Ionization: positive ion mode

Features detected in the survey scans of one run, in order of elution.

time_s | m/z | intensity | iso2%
953 | 456.458 | 9.3e1 | -
953 | 696.622 | 8.3e1 | -
953 | 688.676 | 7.9e1 | -
953 | 700.668 | 7.2e1 | -
953 | 354.295 | 6.5e1 | -
953 | 716.691 | 5.6e1 | -
953 | 497.373 | 5.3e1 | -
953 | 483.354 | 5.0e1 | -
953 | 661.499 | 4.9e1 | -
953 | 413.374 | 4.6e1 | -
953 | 414.406 | 4.5e1 | -
953 | 382.344 | 3.9e1 | -
954 | 491.434 | 1.4e2 | -
954 | 366.324 | 7.8e1 | -
954 | 643.588 | 7.5e1 | -
954 | 655.561 | 6.6e1 | -
954 | 313.243 | 5.3e1 | -
954 | 539.419 | 4.9e1 | -
954 | 533.484 | 1.7e2 | -
954 | 555.566 | 1.2e2 | -
954 | 423.364 | 1.1e2 | -
954 | 543.449 | 1.1e2 | -
954 | 513.416 | 1.1e2 | -
954 | 363.273 | 9.6e1 | -
954 | 649.642 | 8.2e1 | -
954 | 791.589 | 4.5e1 | -
955 | 610.621 | 1.5e2 | -
955 | 424.376 | 1.4e2 | -
955 | 640.577 | 1.1e2 | -
955 | 700.544 | 7.9e1 | -
955 | 408.363 | 7.8e1 | -
955 | 582.596 | 1.4e2 | -
955 | 658.623 | 1.2e2 | -
955 | 621.607 | 1.2e2 | -
955 | 489.405 | 1.2e2 | -
955 | 459.361 | 1.0e2 | -
955 | 473.374 | 9.3e1 | -
955 | 583.488 | 8.2e1 | -
955 | 716.544 | 5.8e1 | -
955 | 458.377 | 4.9e1 | -
955 | 705.691 | 4.4e1 | -
955 | 142.999 | 4.1e1 | -
956 | 630.590 | 1.7e2 | -
956 | 612.532 | 1.7e2 | -
956 | 519.462 | 1.5e2 | -
956 | 631.581 | 1.1e2 | -
956 | 527.428 | 1.1e2 | -
956 | 357.269 | 8.9e1 | -
956 | 514.532 | 7.1e1 | -
956 | 747.557 | 6.7e1 | -
956 | 442.436 | 6.3e1 | -
956 | 920.707 | 6.0e1 | -
956 | 432.359 | 4.6e1 | -
956 | 405.330 | 4.2e1 | -
956 | 589.547 | 1.7e2 | -
956 | 615.533 | 1.6e2 | -
956 | 660.633 | 1.4e2 | -
956 | 437.376 | 1.4e2 | -
956 | 559.494 | 1.4e2 | -
956 | 633.589 | 1.2e2 | -
956 | 569.581 | 1.0e2 | -
956 | 627.563 | 9.8e1 | -
956 | 555.447 | 7.6e1 | -
956 | 431.344 | 5.9e1 | -
956 | 659.497 | 5.8e1 | -
956 | 669.600 | 5.5e1 | -
956 | 511.399 | 5.4e1 | -
956 | 375.276 | 5.4e1 | -
956 | 395.347 | 4.9e1 | -
956 | 406.351 | 4.5e1 | -
957 | 598.535 | 1.6e2 | -
957 | 396.341 | 1.3e2 | -
957 | 644.610 | 1.3e2 | -
957 | 676.657 | 1.3e2 | -
957 | 585.509 | 1.2e2 | -
957 | 500.420 | 9.9e1 | -
957 | 448.384 | 9.5e1 | -
957 | 686.648 | 9.4e1 | -
957 | 698.627 | 8.5e1 | -
957 | 412.387 | 6.3e1 | -
957 | 284.919 | 5.9e1 | -
957 | 744.575 | 5.9e1 | -
957 | 273.174 | 4.9e1 | -
957 | 701.669 | 3.9e1 | -
957 | 417.323 | 3.8e1 | -
957 | 688.661 | 1.0e2 | -
957 | 668.616 | 9.1e1 | -
957 | 443.341 | 8.6e1 | -
957 | 499.511 | 8.1e1 | -
957 | 665.668 | 6.7e1 | -
957 | 352.311 | 6.3e1 | -
957 | 420.362 | 5.4e1 | -
957 | 697.638 | 3.8e1 | -
958 | 656.579 | 1.6e2 | -
958 | 483.463 | 1.3e2 | -
958 | 436.381 | 1.2e2 | -
958 | 379.308 | 1.1e2 | -
958 | 499.399 | 9.3e1 | -
958 | 453.407 | 1.3e2 | -
958 | 661.642 | 7.6e1 | -
958 | 570.598 | 6.3e1 | -
958 | 751.522 | 5.9e1 | -
958 | 547.387 | 5.0e1 | -
958 | 398.365 | 4.4e1 | -
959 | 593.576 | 1.7e2 | -
959 | 648.629 | 1.7e2 | -
959 | 571.481 | 1.6e2 | -
959 | 479.431 | 1.5e2 | -
959 | 502.436 | 1.4e2 | -
959 | 464.422 | 1.4e2 | -
959 | 684.601 | 1.2e2 | -
959 | 674.650 | 1.2e2 | -
959 | 433.353 | 9.9e1 | -
959 | 456.453 | 9.2e1 | -
959 | 624.291 | 5.5e1 | -
959 | 413.382 | 5.1e1 | -
959 | 458.362 | 5.0e1 | -
959 | 921.723 | 4.2e1 | -
959 | 102.094 | 4.1e1 | -
959 | 582.587 | 1.7e2 | -
959 | 596.607 | 1.7e2 | -
959 | 556.465 | 1.7e2 | -
959 | 448.382 | 8.9e1 | -
959 | 542.566 | 7.2e1 | -
959 | 622.276 | 5.2e1 | -
959 | 395.231 | 4.7e1 | -
960 | 603.557 | 1.7e2 | -
960 | 624.636 | 1.4e2 | -
960 | 463.399 | 1.2e2 | -
960 | 357.263 | 9.1e1 | -
960 | 712.626 | 8.9e1 | -
960 | 672.641 | 8.7e1 | -
960 | 377.300 | 7.8e1 | -
960 | 671.603 | 6.5e1 | -
960 | 406.345 | 4.7e1 | -
960 | 485.388 | 1.2e2 | -
960 | 595.598 | 1.2e2 | -
960 | 654.600 | 1.2e2 | -
960 | 487.385 | 1.2e2 | -
960 | 421.352 | 9.9e1 | -
960 | 629.557 | 9.9e1 | -
960 | 623.287 | 9.5e1 | -
960 | 486.392 | 7.4e1 | -
960 | 533.376 | 6.2e1 | -
960 | 444.349 | 5.7e1 | -
961 | 647.621 | 1.0e2 | -
961 | 515.434 | 9.2e1 | -
961 | 556.582 | 6.9e1 | -
961 | 472.484 | 6.0e1 | -
961 | 485.490 | 5.7e1 | -
961 | 336.293 | 4.6e1 | -
961 | 636.630 | 1.7e2 | -
961 | 612.543 | 1.6e2 | -
961 | 493.448 | 1.5e2 | -
961 | 488.424 | 1.0e2 | -
961 | 686.532 | 9.6e1 | -
961 | 363.278 | 8.5e1 | -
961 | 434.370 | 8.2e1 | -
961 | 542.557 | 8.2e1 | -
961 | 499.503 | 8.1e1 | -
961 | 666.678 | 7.4e1 | -
961 | 710.650 | 6.4e1 | -
961 | 489.339 | 5.8e1 | -
961 | 341.289 | 5.6e1 | -
962 | 628.568 | 1.7e2 | -
962 | 545.471 | 1.3e2 | -
962 | 435.367 | 1.3e2 | -
962 | 640.578 | 1.2e2 | -
962 | 543.460 | 1.2e2 | -
962 | 569.585 | 1.1e2 | -
962 | 702.683 | 7.4e1 | -
962 | 500.412 | 7.3e1 | -
962 | 293.286 | 6.2e1 | -
962 | 428.418 | 5.2e1 | -
962 | 349.286 | 4.4e1 | -
963 | 426.395 | 1.4e2 | -
963 | 609.604 | 1.1e2 | -
963 | 638.652 | 1.1e2 | -
963 | 427.387 | 1.0e2 | -
963 | 635.614 | 9.9e1 | -
963 | 381.319 | 5.4e1 | -
963 | 471.473 | 4.6e1 | -
963 | 102.094 | 4.3e1 | -
963 | 702.542 | 1.4e2 | -
963 | 640.567 | 1.2e2 | -
963 | 462.405 | 1.1e2 | -
963 | 613.538 | 1.1e2 | -
963 | 649.641 | 9.5e1 | -
963 | 746.565 | 9.2e1 | -
963 | 313.244 | 6.0e1 | -
963 | 149.028 | 5.7e1 | -
964 | 646.621 | 1.7e2 | -
964 | 529.433 | 1.6e2 | -
964 | 650.644 | 1.5e2 | -
964 | 559.493 | 1.3e2 | -
964 | 465.409 | 1.3e2 | -
964 | 598.526 | 1.3e2 | -
964 | 456.445 | 9.9e1 | -
964 | 541.553 | 9.6e1 | -
964 | 353.292 | 8.4e1 | -
